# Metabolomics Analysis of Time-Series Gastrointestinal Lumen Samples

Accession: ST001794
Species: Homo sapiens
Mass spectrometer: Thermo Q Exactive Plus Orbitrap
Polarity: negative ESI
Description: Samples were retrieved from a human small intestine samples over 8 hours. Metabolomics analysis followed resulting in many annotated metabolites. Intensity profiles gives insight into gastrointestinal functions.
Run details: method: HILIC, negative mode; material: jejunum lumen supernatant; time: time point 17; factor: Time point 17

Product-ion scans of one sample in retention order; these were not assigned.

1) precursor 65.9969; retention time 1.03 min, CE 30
{"mzs": [65.9969],
 "intensities": [100]}

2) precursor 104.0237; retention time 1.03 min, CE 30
{"mzs": [66.6786, 73.7546, 95.1937],
 "intensities": [100, 94, 96]}

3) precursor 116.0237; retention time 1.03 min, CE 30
{"mzs": [65.0128, 89.0129, 99.9240, 116.0237],
 "intensities": [38, 69, 5, 100]}

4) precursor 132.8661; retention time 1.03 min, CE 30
{"mzs": [67.1260, 91.0286, 102.7034, 132.8661],
 "intensities": [1, 2, 1, 100]}

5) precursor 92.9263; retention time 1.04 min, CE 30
{"mzs": [51.0549, 65.0130, 65.9969, 92.9264],
 "intensities": [20, 21, 83, 100]}

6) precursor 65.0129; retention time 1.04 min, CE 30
{"mzs": [64.0050, 65.0129],
 "intensities": [1, 100]}

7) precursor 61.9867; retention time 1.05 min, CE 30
{"mzs": [61.9867],
 "intensities": [100]}

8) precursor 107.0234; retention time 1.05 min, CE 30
{"mzs": [64.0051, 65.0129, 83.1195, 107.0235],
 "intensities": [7, 100, 4, 66]}

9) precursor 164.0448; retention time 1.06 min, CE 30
{"mzs": [50.9449, 66.0081, 88.1321, 91.0286, 126.4303],
 "intensities": [22, 24, 24, 100, 23]}

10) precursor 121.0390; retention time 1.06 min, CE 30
{"mzs": [89.9308, 94.0278, 121.0394],
 "intensities": [18, 50, 100]}

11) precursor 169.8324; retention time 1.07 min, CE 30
{"mzs": [132.8660, 134.8636, 169.8324],
 "intensities": [34, 100, 25]}

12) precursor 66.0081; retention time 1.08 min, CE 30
{"mzs": [66.0081],
 "intensities": [100]}

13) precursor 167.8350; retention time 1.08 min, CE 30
{"mzs": [132.8661, 167.8352],
 "intensities": [100, 19]}

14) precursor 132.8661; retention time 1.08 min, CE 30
{"mzs": [57.5169, 58.6892, 77.6333, 79.5176, 105.8011, 132.8661],
 "intensities": [1, 2, 2, 2, 2, 100]}

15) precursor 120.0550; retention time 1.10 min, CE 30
{"mzs": [50.7879, 55.1838, 58.3098, 60.5161, 61.9869, 72.2366],
 "intensities": [81, 78, 79, 84, 100, 87]}

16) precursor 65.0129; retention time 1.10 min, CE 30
{"mzs": [64.0050, 65.0129],
 "intensities": [2, 100]}

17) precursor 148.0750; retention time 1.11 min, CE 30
{"mzs": [57.3425, 109.2892, 120.0798, 148.0751],
 "intensities": [2, 2, 18, 100]}

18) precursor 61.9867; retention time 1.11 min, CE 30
{"mzs": [61.9867],
 "intensities": [100]}

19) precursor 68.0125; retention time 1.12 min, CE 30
{"mzs": [50.0020, 65.9969, 68.0125],
 "intensities": [62, 4, 100]}

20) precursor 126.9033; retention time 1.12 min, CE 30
{"mzs": [126.9033, 126.9266],
 "intensities": [100, 1]}

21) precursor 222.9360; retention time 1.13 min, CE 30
{"mzs": [126.9033],
 "intensities": [100]}

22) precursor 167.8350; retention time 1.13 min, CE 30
{"mzs": [94.1298, 132.8666, 142.8385],
 "intensities": [10, 100, 11]}

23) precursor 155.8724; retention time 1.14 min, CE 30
{"mzs": [57.9740, 63.0469, 88.8955, 89.0856, 97.9297, 104.8751, 129.9259, 144.0086, 147.1907, 155.8728],
 "intensities": [99, 5, 5, 4, 53, 4, 18, 5, 4, 100]}

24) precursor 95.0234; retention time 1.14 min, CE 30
{"mzs": [60.0533, 65.9969, 76.9687],
 "intensities": [11, 100, 13]}

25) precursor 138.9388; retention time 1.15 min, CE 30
{"mzs": [52.0287, 57.9740, 59.2123, 62.6538, 64.3785, 73.6275, 114.9847],
 "intensities": [6, 100, 5, 6, 6, 7, 5]}

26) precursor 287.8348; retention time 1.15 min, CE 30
{"mzs": [57.9741, 165.9158, 229.8595],
 "intensities": [9, 7, 100]}

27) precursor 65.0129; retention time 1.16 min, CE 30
{"mzs": [64.0050, 65.0128, 65.3585],
 "intensities": [2, 100, 1]}

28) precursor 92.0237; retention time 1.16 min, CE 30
{"mzs": [65.0129, 92.0237],
 "intensities": [100, 72]}

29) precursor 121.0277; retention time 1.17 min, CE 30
{"mzs": [57.9740, 80.9006, 96.9109, 113.9389, 121.0278],
 "intensities": [1, 1, 1, 1, 100]}

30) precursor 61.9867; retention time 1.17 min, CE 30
{"mzs": [61.9867],
 "intensities": [100]}

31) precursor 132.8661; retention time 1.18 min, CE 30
{"mzs": [62.1409, 72.9930, 90.3825, 132.8661],
 "intensities": [2, 2, 2, 100]}

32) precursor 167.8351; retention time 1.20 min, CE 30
{"mzs": [132.8661, 167.8350],
 "intensities": [100, 20]}

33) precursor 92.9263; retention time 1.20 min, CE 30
{"mzs": [65.0130, 85.8693, 92.9263],
 "intensities": [15, 13, 100]}

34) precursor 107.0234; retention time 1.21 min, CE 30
{"mzs": [51.8155, 58.1963, 72.8385, 102.8058],
 "intensities": [86, 74, 100, 82]}

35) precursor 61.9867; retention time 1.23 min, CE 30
{"mzs": [61.9867],
 "intensities": [100]}

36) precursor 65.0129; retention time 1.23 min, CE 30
{"mzs": [64.0051, 65.0128],
 "intensities": [2, 100]}

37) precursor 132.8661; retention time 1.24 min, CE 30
{"mzs": [58.0413, 67.8951, 67.9978, 132.8661],
 "intensities": [2, 2, 2, 100]}

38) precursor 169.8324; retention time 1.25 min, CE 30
{"mzs": [132.8661, 134.8636, 169.8323],
 "intensities": [30, 100, 28]}

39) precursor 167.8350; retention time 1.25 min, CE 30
{"mzs": [132.8661, 167.8348],
 "intensities": [100, 21]}

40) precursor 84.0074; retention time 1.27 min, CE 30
{"mzs": [57.5973, 66.1479],
 "intensities": [84, 100]}

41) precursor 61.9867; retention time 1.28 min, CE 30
{"mzs": [61.9867],
 "intensities": [100]}

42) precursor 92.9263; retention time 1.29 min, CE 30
{"mzs": [56.5763, 63.0670, 63.6095, 68.6752, 72.1005, 81.5893, 92.9263],
 "intensities": [21, 18, 26, 22, 19, 19, 100]}

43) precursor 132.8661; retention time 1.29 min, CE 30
{"mzs": [55.9163, 57.0388, 70.4773, 74.6993, 90.3972, 101.7350, 107.2100, 132.8660],
 "intensities": [1, 1, 2, 2, 2, 2, 1, 100]}

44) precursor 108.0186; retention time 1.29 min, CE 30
{"mzs": [65.9968, 97.5080, 105.4675, 108.0188],
 "intensities": [100, 4, 5, 9]}

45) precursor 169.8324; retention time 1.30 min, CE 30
{"mzs": [132.8661, 134.8636, 169.8324],
 "intensities": [32, 100, 28]}

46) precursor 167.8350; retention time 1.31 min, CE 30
{"mzs": [50.5904, 64.5931, 67.4033, 96.6570],
 "intensities": [100, 95, 97, 93]}

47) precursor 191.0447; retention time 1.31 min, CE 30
{"mzs": [85.0280, 95.9571, 111.0072, 126.9033, 151.0259, 169.8604],
 "intensities": [23, 14, 27, 74, 100, 13]}

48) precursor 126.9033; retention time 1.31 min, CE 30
{"mzs": [126.8800, 126.9032, 126.9332],
 "intensities": [1, 100, 1]}

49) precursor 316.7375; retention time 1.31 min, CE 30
{"mzs": [79.1823, 126.9032, 316.7375],
 "intensities": [1, 5, 100]}

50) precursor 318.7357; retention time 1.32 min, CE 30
{"mzs": [126.9032, 318.7357],
 "intensities": [7, 100]}

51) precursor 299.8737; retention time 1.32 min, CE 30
{"mzs": [126.9032, 254.8158],
 "intensities": [100, 6]}

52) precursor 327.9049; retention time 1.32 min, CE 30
{"mzs": [126.9033],
 "intensities": [100]}

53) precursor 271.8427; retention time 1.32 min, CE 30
{"mzs": [126.9032, 254.8160, 271.8427],
 "intensities": [100, 10, 9]}

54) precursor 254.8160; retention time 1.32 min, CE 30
{"mzs": [126.9033, 254.8159],
 "intensities": [100, 14]}

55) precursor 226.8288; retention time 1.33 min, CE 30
{"mzs": [99.9241, 226.8288],
 "intensities": [35, 100]}

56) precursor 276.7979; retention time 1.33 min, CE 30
{"mzs": [126.9033, 276.7979],
 "intensities": [74, 100]}

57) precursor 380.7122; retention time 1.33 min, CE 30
{"mzs": [126.9033, 380.7126],
 "intensities": [100, 18]}

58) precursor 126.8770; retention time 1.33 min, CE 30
{"mzs": [126.8741, 126.9033, 126.9260],
 "intensities": [1, 100, 1]}

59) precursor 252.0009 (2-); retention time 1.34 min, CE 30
{"mzs": [79.9557, 80.9636, 123.0072, 124.0148, 137.0229, 202.9639, 212.0224, 212.5244, 216.9799, 252.0008],
 "intensities": [100, 5, 15, 22, 10, 5, 68, 5, 37, 67]}

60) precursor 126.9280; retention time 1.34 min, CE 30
{"mzs": [126.8809, 126.9032, 126.9316],
 "intensities": [1, 100, 1]}

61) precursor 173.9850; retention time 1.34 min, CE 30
{"mzs": [94.0281, 173.9849],
 "intensities": [100, 59]}

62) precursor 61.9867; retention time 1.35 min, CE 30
{"mzs": [61.9867],
 "intensities": [100]}

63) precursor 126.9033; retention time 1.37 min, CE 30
{"mzs": [126.8803, 126.9033, 126.9326],
 "intensities": [1, 100, 1]}
